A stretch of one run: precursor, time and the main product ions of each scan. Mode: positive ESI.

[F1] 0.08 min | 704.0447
LARGE at m/z 644.0098.
MEDIUM at m/z 645.0181.
SMALL at m/z 602.0181.

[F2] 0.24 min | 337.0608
LARGE at m/z 132.0019 / 146.0184 / 204.0232 / 279.0556 / 337.0609.
MEDIUM at m/z 80.9478 / 96.9204 / 138.0513 / 160.0327 / 175.0443 / 178.0071 / 203.0752 / 233.0498 / 261.0454.
SMALL at m/z 98.9187 / 162.0493 / 164.9273 / 203.0452 / 217.0527 / 221.0542 / 235.0642 / 247.0630.

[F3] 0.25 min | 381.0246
LARGE at m/z 80.9467 / 199.9895 / 203.0522 / 381.0264.
MEDIUM at m/z 82.9439 / 164.9299 / 255.0312 / 323.0213 / 337.0354.
SMALL at m/z 96.9215 / 126.9735 / 138.9062 / 160.0339 / 191.0379 / 196.8661 / 198.8624 / 200.9929 / 206.8934 / 207.0123 / 214.8942 / 269.0440 / 335.0154.

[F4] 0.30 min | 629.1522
LARGE at m/z 337.0611.
MEDIUM at m/z 315.0789 / 338.0645.
SMALL at m/z 204.0237 / 339.0648.

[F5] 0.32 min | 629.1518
LARGE at m/z 337.0614.
MEDIUM at m/z 315.0793 / 338.0643.
SMALL at m/z 160.0583 / 204.0242 / 279.0528 / 339.0677.

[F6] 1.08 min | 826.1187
LARGE at m/z 622.0280.
MEDIUM at m/z 188.0699 / 205.0960 / 623.0338.
SMALL at m/z 146.0585 / 189.0718 / 249.0601 / 624.0278.

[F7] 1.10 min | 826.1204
LARGE at m/z 188.0699 / 622.0291.
MEDIUM at m/z 205.0963 / 623.0364.
SMALL at m/z 146.0613 / 159.0924 / 189.0721 / 206.0996 / 249.0619 / 624.0251.

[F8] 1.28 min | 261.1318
LARGE at m/z 261.1297.
MEDIUM at m/z 84.0435 / 86.0962.
SMALL at m/z 112.9886 / 114.0554.

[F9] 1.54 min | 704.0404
LARGE at m/z 644.0098.
MEDIUM at m/z 645.0167.
SMALL at m/z 602.0262 / 685.9650.

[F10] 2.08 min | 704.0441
LARGE at m/z 644.0115.
MEDIUM at m/z 645.0085.
SMALL at m/z 135.0039 / 602.0172.

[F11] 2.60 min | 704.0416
LARGE at m/z 644.0097.
MEDIUM at m/z 645.0125.
SMALL at m/z 602.0176.

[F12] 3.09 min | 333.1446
LARGE at m/z 227.1162 / 273.1240.
MEDIUM at m/z 228.0987 / 245.1295 / 255.1120 / 274.1223 / 315.1346.
SMALL at m/z 159.0327 / 200.1072 / 214.1081 / 230.1043.

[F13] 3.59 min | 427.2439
LARGE at m/z 427.2420.
MEDIUM at m/z 263.1760.
SMALL at m/z 69.0426 / 159.1156 / 246.0648 / 264.1814 / 284.1281 / 409.2347.

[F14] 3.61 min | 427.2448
LARGE at m/z 427.2423.
MEDIUM at m/z 263.1729.
SMALL at m/z 69.0426 / 133.0990.

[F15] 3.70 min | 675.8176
LARGE at m/z 145.0597 / 445.2515 / 574.2929 / 645.3320 / 646.3322.
MEDIUM at m/z 102.0552 / 120.0786 / 175.1179 / 187.0705 / 244.0925 / 274.1028 / 284.0869 / 302.0963 / 331.1234 / 359.1189 / 410.1297 / 428.1411 / 428.2254 / 446.1509 / 575.2963 / 593.2192 / 675.8157.

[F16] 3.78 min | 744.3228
LARGE at m/z 744.3210.
MEDIUM at m/z 686.8082 / 687.3163.
SMALL at m/z 170.0420 / 175.1175 / 197.0547 / 445.2509 / 583.1613 / 645.3395 / 687.8134 / 735.8146.

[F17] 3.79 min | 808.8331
LARGE at m/z 256.0918 / 442.1563 / 445.2516 / 574.2943 / 645.3315 / 646.3328 / 758.4152 / 759.8453 / 760.3458 / 808.8329.
MEDIUM at m/z 175.1186 / 313.1134 / 354.0691 / 428.1415 / 446.2530 / 540.1341 / 575.2987 / 614.2037 / 666.8113 / 759.4171 / 760.8458 / 761.2737.

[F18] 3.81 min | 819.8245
LARGE at m/z 770.8360 / 771.3375 / 771.8375 / 819.8228.
MEDIUM at m/z 772.3380.
SMALL at m/z 175.1190 / 445.2530 / 636.1819 / 643.3000 / 643.7910 / 644.2936 / 677.8036 / 678.3096 / 678.8117 / 727.2923 / 749.8175 / 761.8309 / 762.3301 / 762.8303 / 772.8368 / 779.8409 / 780.3447.

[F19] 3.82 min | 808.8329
LARGE at m/z 256.0923 / 313.1151 / 442.1563 / 445.2509 / 574.2951 / 645.3305 / 646.3345 / 758.4163 / 759.8434 / 808.8328.
MEDIUM at m/z 175.1181 / 187.0704 / 242.0767 / 354.0691 / 414.1623 / 428.1410 / 446.2528 / 540.1326 / 575.2973 / 614.2112 / 759.4194 / 760.3469.

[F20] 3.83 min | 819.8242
LARGE at m/z 770.8362 / 771.3333 / 771.8381 / 819.8203.
MEDIUM at m/z 772.3389.
SMALL at m/z 175.1181 / 314.1841 / 445.2505 / 464.1479 / 637.1801 / 643.2906 / 643.7826 / 644.0114 / 645.3287 / 677.8033 / 678.3031 / 679.3061 / 726.7887 / 761.8296 / 779.8475 / 780.3373 / 811.3218.

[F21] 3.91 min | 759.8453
LARGE at m/z 187.0705 / 298.0663 / 316.0782 / 445.1224 / 445.2516 / 574.2955 / 645.3342.
MEDIUM at m/z 102.0526 / 140.0672 / 175.1191 / 241.0451 / 256.0892 / 288.0847 / 295.1017 / 388.2276 / 446.1221 / 446.2553 / 575.3014 / 617.1695 / 646.3343 / 758.3182.
SMALL at m/z 502.1427.

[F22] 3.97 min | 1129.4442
LARGE at m/z 806.2960 / 1129.4412.
MEDIUM at m/z 230.0781 / 473.1591 / 602.2028 / 642.1982 / 657.2874 / 659.2313 / 778.2964 / 789.2694 / 790.2747 / 807.2963 / 936.3459 / 937.3398 / 953.3668 / 954.3638 / 1040.4011.
SMALL at m/z 244.0921 / 344.1203 / 603.2090 / 1023.3848 / 1112.4276.

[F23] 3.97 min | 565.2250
LARGE at m/z 120.0797 / 177.0857.
MEDIUM at m/z 230.0774 / 473.1612.
SMALL at m/z 121.0831 / 159.0783 / 162.0938 / 178.0883 / 184.0705 / 185.0549 / 189.1042 / 195.0399 / 202.0782 / 207.1119 / 213.0464 / 244.0931 / 310.0684 / 327.0936 / 344.1190 / 369.1000 / 373.1350 / 446.1703.

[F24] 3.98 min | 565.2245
LARGE at m/z 120.0799 / 177.0861.
MEDIUM at m/z 230.0752 / 244.0914 / 327.0948 / 344.1169.
SMALL at m/z 87.0514 / 121.0822 / 135.0011 / 159.0740 / 185.0555 / 203.0729 / 212.0671 / 317.1169 / 334.1434 / 456.1369 / 504.1654.

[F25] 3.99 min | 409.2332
LARGE at m/z 409.2317.
MEDIUM at m/z 69.0451.
SMALL at m/z 117.0709 / 119.0832 / 135.1144 / 193.0463 / 263.1790 / 264.1891 / 331.1749.

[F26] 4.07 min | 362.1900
LARGE at m/z 362.1912.
MEDIUM at m/z 218.1563 / 284.1070.

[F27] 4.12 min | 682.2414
LARGE at m/z 120.0799 / 682.2407.
MEDIUM at m/z 121.0809 / 337.1531 / 376.1241 / 434.1422 / 483.1502 / 492.1671 / 542.1835 / 556.1875 / 615.7161 / 616.2177 / 630.2106 / 639.2224 / 673.2366 / 673.7292 / 674.2329.
SMALL at m/z 474.1408 / 629.7156 / 630.7208 / 649.1972 / 659.7283.

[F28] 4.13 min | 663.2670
LARGE at m/z 120.0798 / 622.0320.
MEDIUM at m/z 253.1157 / 497.1993.
SMALL at m/z 88.0363 / 121.0822 / 175.0332 / 187.0683 / 230.0751 / 240.1336 / 244.0963 / 259.0924 / 268.1339 / 382.1746 / 545.1846 / 558.3155 / 602.2983 / 603.3077 / 611.2576 / 613.2310.

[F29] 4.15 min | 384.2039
LARGE at m/z 384.2040.
SMALL at m/z 331.2149.

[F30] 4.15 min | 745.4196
LARGE at m/z 745.4188.

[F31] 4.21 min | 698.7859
LARGE at m/z 120.0800 / 177.0860.
MEDIUM at m/z 207.1121 / 235.1069 / 240.1332 / 324.1537 / 337.1502 / 382.1721 / 497.1997.
SMALL at m/z 121.0829 / 159.0754 / 178.0894 / 214.1179 / 230.0765 / 244.0922 / 268.1288 / 306.1450 / 354.1761 / 480.1729 / 498.1992 / 594.2177 / 611.2427.

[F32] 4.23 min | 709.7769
LARGE at m/z 120.0799 / 177.0861.
MEDIUM at m/z 121.0828.
SMALL at m/z 90.0547 / 159.0763 / 169.0588 / 178.0895 / 199.0668 / 207.1108 / 235.1077 / 240.1329 / 268.1264 / 324.1540 / 337.1522 / 346.1362 / 382.1741 / 479.1895 / 497.1996 / 519.1843 / 550.2246 / 551.2324 / 679.2659.

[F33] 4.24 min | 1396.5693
LARGE at m/z 612.2238 / 657.2905 / 740.2829 / 741.2726 / 869.3297 / 870.3141 / 871.3185 / 909.3329 / 926.3536 / 927.3342 / 928.3416 / 1046.4103 / 1073.4185 / 1074.4083 / 1075.4108 / 1220.4891 / 1221.4753.
MEDIUM at m/z 244.0909 / 373.1378 / 611.2434 / 742.2677 / 852.3013.

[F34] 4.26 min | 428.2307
LARGE at m/z 428.2300.
SMALL at m/z 133.0835 / 240.1084 / 425.2198 / 425.7237.

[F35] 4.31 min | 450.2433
LARGE at m/z 450.2427.
SMALL at m/z 133.0833 / 177.1126 / 277.0951 / 436.2671 / 447.2311 / 447.7414 / 448.2389.

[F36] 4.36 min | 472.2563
LARGE at m/z 472.2552.
SMALL at m/z 120.0788 / 133.0838 / 142.9368 / 266.9299 / 290.2090 / 321.1252 / 433.1670 / 469.2483 / 469.7445.

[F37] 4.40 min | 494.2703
LARGE at m/z 494.2696.
SMALL at m/z 133.0844 / 144.0781 / 177.1103 / 231.0500 / 233.0263 / 233.0690 / 277.0974 / 285.1207 / 315.1573 / 320.1315 / 332.2189 / 463.2534 / 478.2764 / 491.2703 / 491.7629 / 492.2892.

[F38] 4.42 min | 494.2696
LARGE at m/z 494.2693.
MEDIUM at m/z 332.2183 / 492.2907.
SMALL at m/z 300.1937 / 350.2272 / 355.0452.

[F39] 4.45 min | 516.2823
LARGE at m/z 516.2831.
SMALL at m/z 133.0876 / 177.1078 / 333.0639 / 345.0836 / 513.2758 / 513.7686 / 514.2744.

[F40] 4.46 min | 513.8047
LARGE at m/z 133.0846 / 140.0679 / 347.2367 / 488.0475 / 510.2975 / 511.2618 / 511.3049 / 512.2856.

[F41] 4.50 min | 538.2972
LARGE at m/z 538.2943.
SMALL at m/z 133.0831 / 535.2736 / 536.2678 / 536.3096.

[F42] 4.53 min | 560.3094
LARGE at m/z 560.3087.
SMALL at m/z 133.0845 / 144.0730 / 177.1104 / 199.0193 / 217.0317 / 221.1357 / 277.0917 / 387.2090 / 389.2379 / 557.2979 / 557.7988.

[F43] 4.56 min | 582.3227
LARGE at m/z 582.3225.
SMALL at m/z 89.0600 / 133.0864 / 135.0014 / 144.0771 / 177.1103 / 188.0662 / 579.3088 / 579.8076 / 580.2939.

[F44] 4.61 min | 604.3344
LARGE at m/z 604.3336.
SMALL at m/z 299.1456.

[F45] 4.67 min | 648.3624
LARGE at m/z 648.3575.
SMALL at m/z 645.3647.

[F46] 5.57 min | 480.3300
LARGE at m/z 316.2632 / 480.3295.
MEDIUM at m/z 317.2669.
SMALL at m/z 288.2707 / 318.2719 / 334.2793 / 462.3244 / 477.2422 / 477.3074.

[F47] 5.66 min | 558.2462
LARGE at m/z 142.9377 / 438.2968.
MEDIUM at m/z 439.3023 / 460.2809 / 478.2855.
SMALL at m/z 144.9343 / 160.9472 / 440.3059 / 461.2809 / 531.2415 / 555.2838 / 558.2465.

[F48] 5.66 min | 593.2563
LARGE at m/z 454.2637 / 472.2751 / 473.2758 / 552.2314 / 570.2430.
MEDIUM at m/z 455.2661 / 490.2841 / 553.2377.
SMALL at m/z 211.9574 / 229.9639 / 465.3154 / 474.2783 / 491.2893 / 571.2449 / 572.2362.

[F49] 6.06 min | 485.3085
LARGE at m/z 485.3063.
MEDIUM at m/z 483.2933.
SMALL at m/z 91.0558.

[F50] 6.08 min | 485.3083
LARGE at m/z 485.3089.
SMALL at m/z 483.2920.

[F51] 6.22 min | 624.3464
LARGE at m/z 255.2100 / 622.0289.
MEDIUM at m/z 540.0061.
SMALL at m/z 256.2138 / 273.2209 / 393.9698 / 449.2528 / 455.9896 / 475.9945 / 477.9904 / 558.0157.

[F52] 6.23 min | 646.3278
LARGE at m/z 469.2924.
MEDIUM at m/z 451.2828 / 470.2955 / 646.3270.
SMALL at m/z 452.2851 / 471.2977 / 511.3051.

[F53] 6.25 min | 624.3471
LARGE at m/z 255.2103 / 622.0293.
MEDIUM at m/z 540.0071.
SMALL at m/z 147.1154 / 256.2132 / 273.2212 / 393.9712 / 413.9760 / 449.2526 / 455.9869 / 475.9938 / 477.9900 / 558.0156.

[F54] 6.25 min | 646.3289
LARGE at m/z 469.2928.
MEDIUM at m/z 451.2810 / 470.2958.
SMALL at m/z 179.0665 / 199.0209 / 217.0318 / 452.2887 / 471.3002 / 511.3053 / 644.0073 / 646.3273.

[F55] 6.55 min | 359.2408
LARGE at m/z 359.2386.
SMALL at m/z 119.0852 / 173.1336 / 357.2001.

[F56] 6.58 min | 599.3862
LARGE at m/z 599.3816.
MEDIUM at m/z 470.3278.
SMALL at m/z 412.3222 / 471.3270.

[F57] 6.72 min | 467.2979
LARGE at m/z 467.2982.
MEDIUM at m/z 465.2800.
SMALL at m/z 367.1748 / 369.1914.

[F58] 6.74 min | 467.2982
LARGE at m/z 467.2971.
MEDIUM at m/z 465.2850.
SMALL at m/z 193.0804.

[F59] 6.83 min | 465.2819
LARGE at m/z 463.2660 / 465.2796.
MEDIUM at m/z 311.1942.

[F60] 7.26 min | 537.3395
LARGE at m/z 537.3416.
SMALL at m/z 123.0416 / 467.3015 / 481.2174 / 499.3009 / 535.3263.

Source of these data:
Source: Homo sapiens
Mass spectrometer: maXis
Preparation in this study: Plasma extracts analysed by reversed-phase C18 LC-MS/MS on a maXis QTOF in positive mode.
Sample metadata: material: blood plasma; method: C18 reversed phase, positive mode, maXis QTOF
Dataset: ONR - Human-Plasma - QTOF
